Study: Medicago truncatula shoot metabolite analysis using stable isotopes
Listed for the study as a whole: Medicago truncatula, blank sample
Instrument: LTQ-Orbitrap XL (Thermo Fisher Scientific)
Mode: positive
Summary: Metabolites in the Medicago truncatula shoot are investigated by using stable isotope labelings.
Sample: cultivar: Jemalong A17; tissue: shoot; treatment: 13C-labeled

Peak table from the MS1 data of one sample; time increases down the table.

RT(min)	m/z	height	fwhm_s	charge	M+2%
25.64	1003.476	3.7e5	10	1	-
25.64	989.461	3.4e5	10	1	25
25.64	857.418	2.9e5	10	-	-
25.64	1289.543	2.5e5	10	1	-
25.64	856.274	1.3e5	12	-	-
25.68	541.327	1.7e5	10	-	-
25.68	540.324	1.5e5	10	-	-
25.68	542.331	1.5e5	10	-	-
25.76	465.235	4.2e5	10	-	-
25.76	466.238	3.5e5	12	-	-
25.76	464.231	3.2e5	10	-	-
25.76	468.245	2.9e5	12	-	-
25.76	467.241	2.8e5	12	-	-
25.76	463.228	2.5e5	10	-	-
25.76	462.225	1.4e5	10	-	-
25.79	1105.508	3.4e5	9	1	17
25.79	1295.723	3.4e5	9	1	-
25.79	1254.580	3.3e5	9	1	25
25.79	1237.551	2.4e5	9	1	27
25.79	1253.582	2.0e5	9	-	-
25.79	266.103	1.6e5	12	-	-
25.79	1291.709	1.5e5	9	1	-
25.79	638.252	1.4e5	9	2	-
25.79	666.335	1.2e5	9	2	-
25.84	478.287	5.0e5	9	-	-
25.84	477.284	4.6e5	7	-	-
25.84	479.290	4.4e5	9	-	-
25.84	476.280	4.0e5	7	-	-
25.84	480.294	2.9e5	9	-	-
25.84	475.277	2.5e5	7	-	-
25.84	841.423	1.5e5	12	1	-
25.88	1003.476	5.5e5	10	1	17
25.88	519.333	5.1e5	12	1	8
25.88	857.418	4.2e5	10	1	-
25.88	1157.501	4.1e5	10	1	-
25.88	801.270	3.9e5	12	1	41
25.88	799.263	3.6e5	12	-	-
25.88	989.461	3.4e5	10	1	-
25.88	695.365	3.0e5	10	-	-
25.88	797.257	2.4e5	12	-	-
25.88	473.327	2.3e5	12	1	-
25.88	796.253	2.0e5	9	-	-
25.88	501.322	1.5e5	12	1	-
25.92	826.264	6.4e5	12	-	-
25.92	799.173	6.3e5	12	1	43
25.92	825.260	5.3e5	12	-	-
25.92	769.163	5.0e5	12	1	27
25.92	824.257	4.1e5	12	-	-
25.92	800.266	3.9e5	12	-	-
25.92	823.254	3.7e5	12	-	-
25.92	798.260	3.0e5	12	-	-
25.92	822.250	2.9e5	12	-	-
25.92	821.247	2.4e5	12	-	-
25.92	512.320	1.8e5	9	-	-
25.92	177.149	1.8e5	9	-	-
25.92	820.244	1.7e5	12	-	-
25.92	511.317	1.7e5	9	-	-
25.92	805.193	1.7e5	12	1	71
25.92	819.240	1.3e5	9	-	-
25.92	513.324	1.3e5	9	-	-
25.92	795.250	1.3e5	9	-	-
25.92	1305.756	1.2e5	16	1	45
25.92	810.210	1.2e5	9	-	-
25.92	818.237	1.2e5	12	-	-
25.92	811.214	1.2e5	9	1	-
25.95	671.352	1.4e5	19	2	-
25.95	1214.600	1.2e5	9	1	-
25.99	1091.529	3.4e5	12	1	26
25.99	1240.598	3.0e5	9	1	30
25.99	1223.572	2.6e5	9	1	29
25.99	1134.673	1.7e5	9	1	-
25.99	1286.753	1.5e5	9	1	-
25.99	1132.667	1.5e5	9	1	-
25.99	631.263	1.3e5	9	2	-
25.99	654.340	1.2e5	9	2	-
26.03	656.381	2.3e5	9	-	-
26.03	654.374	1.9e5	9	2	-
26.03	657.384	1.9e5	9	2	-
26.03	1160.670	1.8e5	9	1	-
26.03	1181.710	1.7e5	9	-	-
26.03	1159.667	1.5e5	9	-	-
26.03	1311.754	1.4e5	9	1	83
26.03	1177.697	1.3e5	9	1	-
26.03	1158.664	1.2e5	9	-	-
26.07	406.239	5.3e5	9	-	-
26.07	407.243	4.8e5	9	-	-
26.07	405.236	4.5e5	9	-	-
26.07	389.213	3.4e5	9	-	-
26.07	404.233	3.3e5	9	-	-
26.07	388.209	3.2e5	9	-	-
26.07	390.216	3.1e5	9	-	-
26.07	408.246	2.9e5	9	-	-
26.07	403.229	2.2e5	9	-	-
26.07	391.219	1.9e5	9	-	-
26.07	387.206	1.9e5	9	-	-
26.07	453.276	1.5e5	9	-	-
26.07	402.226	1.5e5	9	-	-
26.07	465.235	1.4e5	9	-	-
26.07	411.195	1.4e5	9	-	-
26.07	412.198	1.3e5	9	-	-
